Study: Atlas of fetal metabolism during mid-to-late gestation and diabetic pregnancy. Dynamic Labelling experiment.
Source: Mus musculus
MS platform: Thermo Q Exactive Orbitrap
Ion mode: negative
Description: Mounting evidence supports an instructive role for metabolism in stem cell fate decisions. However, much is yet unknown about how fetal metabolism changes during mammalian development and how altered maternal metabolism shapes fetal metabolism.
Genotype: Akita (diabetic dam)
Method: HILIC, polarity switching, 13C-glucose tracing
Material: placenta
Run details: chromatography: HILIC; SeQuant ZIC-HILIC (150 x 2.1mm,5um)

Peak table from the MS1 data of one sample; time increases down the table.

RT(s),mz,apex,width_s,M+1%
101,722.5099,4.0e5,9,-
101,766.5360,3.9e5,12,44
101,748.5235,2.5e5,12,37
101,738.5048,2.2e5,9,-
101,185.1531,2.1e5,12,-
104,157.1217,3.4e6,12,9
104,619.2857,8.9e5,12,37
104,599.3171,4.1e5,12,-
104,155.1061,3.5e5,12,-
104,536.5019,2.8e5,12,-
107,280.2631,3.2e8,12,19
107,278.2478,3.6e7,12,19
107,254.2477,1.7e7,12,16
107,282.2787,1.0e7,12,19
107,292.2269,5.0e6,12,19
107,842.5514,2.1e6,18,48
107,205.1582,1.9e6,12,16
107,143.1061,1.7e6,12,8
107,296.2581,1.5e6,12,23
107,308.2946,1.4e6,12,21
107,361.2002,1.3e6,9,-
107,818.5517,1.3e6,21,50
107,324.2530,9.6e5,12,-
107,866.5513,9.1e5,15,50
107,294.2423,8.0e5,12,-
107,186.1120,7.9e5,12,-
107,70.0658,7.7e5,12,-
107,277.1546,7.3e5,9,-
107,524.2753,6.5e5,12,-
107,242.1749,5.6e5,12,-
107,868.5656,5.5e5,15,54
107,336.3258,5.0e5,15,-
107,199.0056,4.8e5,9,-
107,310.3097,4.8e5,12,-
107,276.2325,4.5e5,12,-
107,792.5365,3.8e5,18,37
107,462.2967,3.8e5,12,-
107,310.2369,3.6e5,12,-
107,223.0268,3.6e5,15,-
107,698.5542,3.2e5,12,45
107,163.0746,2.9e5,9,-
107,321.0423,2.8e5,12,-
107,239.0586,2.8e5,12,-
107,894.5819,2.6e5,21,57
107,840.5359,2.5e5,15,43
107,233.1528,2.3e5,12,-
107,211.1325,1.9e5,15,-
109,187.0055,7.2e6,9,6
109,480.3071,1.5e6,12,23
109,436.2811,1.5e6,12,-
109,243.1701,1.3e6,12,-
109,226.2162,1.2e6,12,-
109,452.2761,1.1e6,9,20
109,870.5826,8.2e5,24,55
109,129.0904,7.3e5,12,-
109,820.5664,6.5e5,24,42
109,514.2815,5.8e5,9,-
109,846.5827,5.5e5,24,51
109,500.2756,5.0e5,12,-
109,478.2912,3.7e5,12,29
109,464.3122,3.7e5,12,-
109,312.2531,2.1e5,12,-
112,763.5571,1.6e6,18,44
112,229.1543,1.4e6,9,-
112,417.1534,6.4e5,12,-
112,313.1182,5.4e5,15,-
112,165.0392,5.3e5,12,-
112,628.3224,4.9e5,9,-
112,761.5420,4.9e5,15,47
112,198.1848,4.8e5,9,-
112,794.5513,4.0e5,24,47
112,107.0485,2.2e5,12,-
112,616.4683,2.2e5,15,38
116,556.3228,1.1e7,9,28
116,584.3540,9.0e6,12,31
116,129.0541,4.8e6,12,6
116,409.2341,4.2e6,9,22
116,437.2653,2.8e6,12,24
116,115.0748,1.5e6,13,-
116,580.3227,1.4e6,9,-
116,604.3227,1.3e6,12,-
116,582.3386,1.3e6,12,-
116,435.2496,1.2e6,12,-
116,494.3227,5.5e5,9,-
116,463.2812,5.1e5,12,-
116,457.2332,4.1e5,12,-
116,522.3538,3.0e5,12,-
118,202.1070,3.1e6,9,-
118,407.2783,1.6e6,13,25
118,247.1109,1.5e6,13,-
118,112.9840,1.4e6,13,-
118,170.1170,8.9e5,13,8
118,215.1386,7.5e5,9,-
118,327.1335,4.8e5,13,-
118,431.2158,3.6e5,13,-
118,378.2396,2.6e5,9,-
118,267.1127,2.5e5,13,-
118,345.2053,2.4e5,13,-
122,172.9898,1.0e7,13,6
122,135.0435,4.2e6,13,8
122,172.0963,2.4e6,13,-
122,235.1074,2.9e5,10,-
122,136.0387,2.7e5,13,-
125,121.0279,1.3e7,10,-
125,117.0541,3.7e6,10,-
125,201.1229,2.6e6,10,-
125,178.0494,2.2e6,16,-
125,186.1120,1.6e6,13,-
125,192.0650,9.8e5,13,-
125,115.0384,7.9e5,13,-
125,162.9586,5.2e5,93,-
125,188.9377,4.9e5,113,-
125,156.0649,4.1e5,13,-
125,208.0600,3.9e5,19,-
125,134.0594,2.5e5,13,-
128,228.9303,5.9e5,109,-
128,334.8945,2.8e5,103,-
128,400.8658,2.4e5,77,-
128,294.9020,2.0e5,100,-
135,183.0647,8.0e5,16,9
138,148.9993,3.3e5,13,-
145,134.0456,3.5e5,27,5
148,103.0385,8.1e5,10,-
148,114.9347,2.4e5,17,-
151,94.9791,1.8e6,17,-
155,83.0235,2.1e5,27,-
158,103.0385,1.3e6,31,-
162,204.0651,8.2e5,24,11
162,121.0392,6.1e5,20,6
175,212.0008,5.0e6,14,8
179,89.0228,3.9e5,10,-
179,189.0324,2.0e5,44,7
182,218.1020,1.4e6,64,9
182,190.0704,2.3e5,43,-
182,160.0598,1.9e5,49,11
185,130.0493,2.6e5,43,7
189,166.0164,1.3e6,26,5
189,110.9741,4.5e5,13,-
192,90.0261,1.8e6,10,-
195,94.9790,2.1e6,76,-
199,111.0183,1.6e6,16,5
199,181.0490,1.5e6,26,9
199,196.0269,2.6e5,30,8
202,89.0228,1.2e8,13,0
205,89.0201,1.1e6,26,-
205,134.0455,7.3e5,33,6
205,89.0306,2.2e5,23,-
208,89.0190,5.0e5,20,-
208,89.0279,3.0e5,23,-
211,89.0228,2.2e8,20,0
211,92.0328,7.9e7,19,0
211,90.0261,2.2e7,26,6
211,187.0403,7.7e6,26,17
211,186.0439,1.9e6,26,20
211,189.0539,9.7e5,26,11
211,87.0072,8.5e5,26,9
215,190.0503,4.3e6,26,10
215,89.0199,1.2e6,20,9
215,193.0604,5.7e5,26,-
215,90.0172,2.9e5,26,-
218,92.0328,7.2e7,13,0
218,89.0271,4.2e5,20,-
218,89.0319,2.1e5,29,-
221,89.0228,1.5e8,10,0
221,317.1237,2.3e5,26,13
228,119.0333,4.5e5,16,-
231,164.0700,1.3e7,13,10
231,147.0435,1.0e6,10,-
231,152.0006,9.4e5,23,3
231,146.9643,8.1e5,13,-
231,112.0500,6.2e5,23,4
237,94.9791,2.0e6,20,-
237,217.0815,3.2e5,33,21
241,111.0184,6.1e5,23,8
241,166.0064,2.3e5,26,6
244,150.0115,6.4e5,26,6
244,126.9034,2.4e5,13,-
251,135.0296,3.2e6,23,5
251,157.0115,5.1e5,20,5
254,128.0337,2.3e6,29,6
254,190.0494,3.6e5,16,10
254,187.0403,2.8e5,16,-
254,187.0708,2.2e5,29,15
254,116.0337,2.1e5,23,-
254,160.0598,1.9e5,20,-
257,146.0442,1.4e6,23,6
260,130.0856,2.1e7,20,0
260,124.9899,2.8e6,16,2
260,131.0890,1.4e6,35,2
260,189.0389,7.0e5,16,8
264,193.0702,1.3e6,22,7
264,204.9117,1.9e5,78,-
267,94.9791,2.3e6,36,-
267,101.0228,2.3e5,25,-
270,75.0072,2.0e5,19,-
273,129.0177,3.7e6,19,5
273,148.0421,3.2e6,19,5
273,191.0181,1.8e6,16,6
273,85.0279,2.3e5,19,-
276,289.0541,3.9e5,22,13
279,267.0722,1.0e7,21,11
279,184.0963,8.9e5,19,9
279,259.1286,1.9e5,40,10
283,406.1322,2.0e5,18,20
283,202.1069,1.9e5,37,13
286,203.0810,5.6e6,18,12
286,178.0704,1.3e6,21,6
286,300.0379,7.4e5,55,8
286,225.0630,4.0e5,18,11
286,173.0551,2.2e5,21,11
286,116.0490,2.0e5,15,7
286,241.0370,2.0e5,15,13
289,116.0700,1.0e7,21,5
289,94.9790,2.6e6,37,-
289,169.0966,2.1e6,27,7
289,152.9941,4.3e5,15,-
289,216.0974,2.9e5,21,7
289,102.0544,2.6e5,27,-
291,175.0708,6.6e5,21,7
291,145.0602,3.1e5,27,6
295,151.0244,7.6e6,18,5
295,205.0814,3.2e5,21,6
298,179.0545,5.4e5,16,7
300,105.0177,5.4e5,16,6
304,94.9791,2.2e6,13,-
307,204.9117,4.0e5,39,-
310,88.0388,5.8e5,20,-
310,168.0762,3.3e5,17,7
314,181.0272,2.0e5,26,-
317,116.0700,1.1e7,17,5
317,136.0316,3.0e5,20,14
320,243.0609,1.7e6,20,10
320,153.0289,2.7e5,20,6
320,260.8784,2.0e5,36,-
324,80.9153,5.2e5,13,-
324,78.9173,4.4e5,13,-
327,220.8858,1.1e6,33,-
327,173.0075,8.4e5,30,6
327,276.8523,2.3e5,33,-
330,139.9828,3.8e5,17,-
330,128.0700,2.0e5,20,-
334,180.0650,7.1e6,14,10
334,218.0210,1.3e6,14,9
334,202.0470,3.4e5,14,-
334,174.0391,2.0e5,23,6
337,111.0184,2.4e5,20,-
337,253.9978,2.4e5,13,-
337,287.0508,2.3e5,20,-
340,167.0194,1.1e7,13,5
340,204.9754,2.7e5,13,-
344,135.0282,9.6e6,13,5
344,108.9004,2.3e6,13,-
344,110.8975,1.5e6,13,-
344,92.9265,7.1e5,13,-
344,90.9343,7.0e5,16,-
344,210.9998,6.4e5,13,-
344,226.9949,4.6e5,13,-
344,94.9235,4.4e5,13,-
344,246.0558,2.5e5,16,-
344,112.8944,2.3e5,13,-
344,92.9312,2.1e5,16,-
344,113.9502,2.0e5,13,-
347,145.0126,1.1e6,13,6
347,282.0831,6.6e5,19,11
347,134.9240,2.4e5,23,-
350,114.0544,5.9e6,19,6
350,245.0418,1.7e6,16,6
353,151.0595,5.3e5,16,7
353,204.9117,3.2e5,19,-
353,156.9504,2.3e5,25,-
356,220.8858,2.4e6,28,-
356,138.9398,8.6e5,34,-
356,276.8523,5.9e5,22,-
356,374.7713,4.7e5,21,3
356,358.7976,3.9e5,16,-
356,222.8838,3.0e5,31,-
356,336.8158,2.6e5,31,-
356,414.7638,1.9e5,16,-
360,101.0228,2.9e6,9,-
360,94.9790,2.6e6,123,-
360,173.0916,1.8e6,15,7
360,95.9842,1.6e6,25,2
360,72.9682,9.9e5,40,-
360,292.8263,8.7e5,31,-
366,169.0966,6.0e5,24,9
366,280.1024,4.0e5,15,23
366,130.0493,3.1e5,18,-
366,360.8730,2.9e5,18,-
369,195.0494,4.1e7,15,8
369,156.9892,2.7e6,18,4
369,241.0105,1.7e6,15,10
369,73.0280,1.1e6,21,3
369,276.8910,1.1e6,18,5
369,201.0695,1.0e6,15,-
369,290.0868,7.1e5,15,12
369,177.0388,7.1e5,12,-
369,198.0595,7.0e5,15,24
369,87.0071,6.9e5,12,-
369,376.8467,5.6e5,18,6
369,141.0152,5.0e5,18,-
369,102.0544,4.0e5,15,-
369,256.9458,3.7e5,18,-
369,300.9355,3.4e5,18,-
369,71.0123,3.0e5,18,-
369,338.8909,2.8e5,18,-
369,294.9014,2.7e5,18,-
369,260.9172,2.6e5,18,-
369,138.9786,2.5e5,18,-
369,278.9277,2.2e5,18,-
371,101.0228,1.4e7,18,4
371,308.0972,1.2e7,12,12
371,222.0968,3.6e6,15,8
371,200.9791,2.4e6,18,5
371,160.9477,2.4e6,30,2
371,262.1283,2.1e6,15,11
371,180.0052,1.2e6,18,6
371,346.0527,1.1e6,12,12
371,160.0962,7.8e5,21,7
371,146.0805,7.2e5,18,8
371,238.9351,6.7e5,18,5
371,83.0123,5.2e5,21,-
371,233.0054,4.8e5,15,-
371,226.0108,4.6e5,12,-
371,378.9221,4.5e5,15,-
371,197.0206,4.4e5,15,-
371,170.0441,4.1e5,12,-
371,225.0365,3.6e5,15,-
371,198.9998,3.4e5,18,-
371,572.0770,3.0e5,15,30
371,469.2013,2.9e5,12,-
371,184.9842,2.8e5,12,-
371,220.1175,2.6e5,18,-
371,544.3059,2.2e5,15,-
371,128.0699,2.1e5,18,-
371,134.0456,2.1e5,15,-
371,340.9662,2.0e5,15,-
371,119.0333,2.0e5,15,-
374,118.0494,1.9e7,15,4
374,158.1170,3.0e6,21,7
374,298.1128,1.4e6,12,18
374,331.0701,8.6e5,12,-
374,99.0436,7.7e5,21,-
374,179.0545,4.8e5,15,13
374,258.0371,4.4e5,12,-
374,79.9552,3.5e5,12,-
374,142.9969,3.2e5,27,-
374,144.1013,2.9e5,21,-
374,272.0876,2.5e5,12,-
374,304.1330,2.4e5,9,-
374,301.1228,2.1e5,12,-
374,293.9176,2.0e5,9,-
374,292.0660,1.9e5,15,-
378,263.9936,2.2e6,12,-
378,285.1112,2.2e6,12,-
378,281.0201,1.3e6,12,-
378,74.0232,6.1e5,15,-
378,165.0387,5.7e5,21,-
378,72.0075,4.5e5,15,-
378,288.1188,4.2e5,15,-
378,248.0196,4.2e5,12,-
378,401.9051,3.9e5,12,-
378,265.0463,3.0e5,9,-
378,433.1112,2.9e5,12,-
378,363.9496,2.3e5,12,-
378,211.9717,2.0e5,12,-
380,124.0057,3.3e8,15,0
380,286.9766,2.3e7,12,4
380,125.0090,7.1e6,15,-
380,249.0206,3.2e6,9,-
380,271.0027,3.2e6,12,-
380,125.0051,2.3e6,15,-
380,223.9621,2.2e6,15,4
380,410.1251,1.8e6,12,-
380,202.9882,8.9e5,15,-
380,448.0819,3.2e5,15,-
380,335.0935,3.0e5,15,-
380,245.9442,2.8e5,15,-
383,179.9722,4.4e6,15,3
383,124.0110,2.4e6,12,9
383,261.9182,1.4e6,15,-
383,342.9425,1.2e6,12,-
383,125.0027,1.1e6,12,-
383,124.0123,1.1e6,12,-
383,317.8843,9.7e5,19,-
383,424.8879,9.6e5,15,-
383,163.9982,7.4e5,15,-
383,106.9793,6.5e5,15,-
383,124.0137,6.3e5,9,-
383,320.0056,5.8e5,12,-
383,480.8539,4.3e5,12,-
383,361.8741,3.9e5,19,-
383,301.9105,3.9e5,15,-
383,408.9140,3.7e5,12,-
383,326.9687,3.6e5,12,-
383,426.8849,2.5e5,12,-
383,464.8798,2.4e5,12,-
383,263.9163,2.3e5,15,-
383,319.8823,2.2e5,19,-
383,279.9287,2.1e5,15,-
387,399.8296,8.7e5,19,-
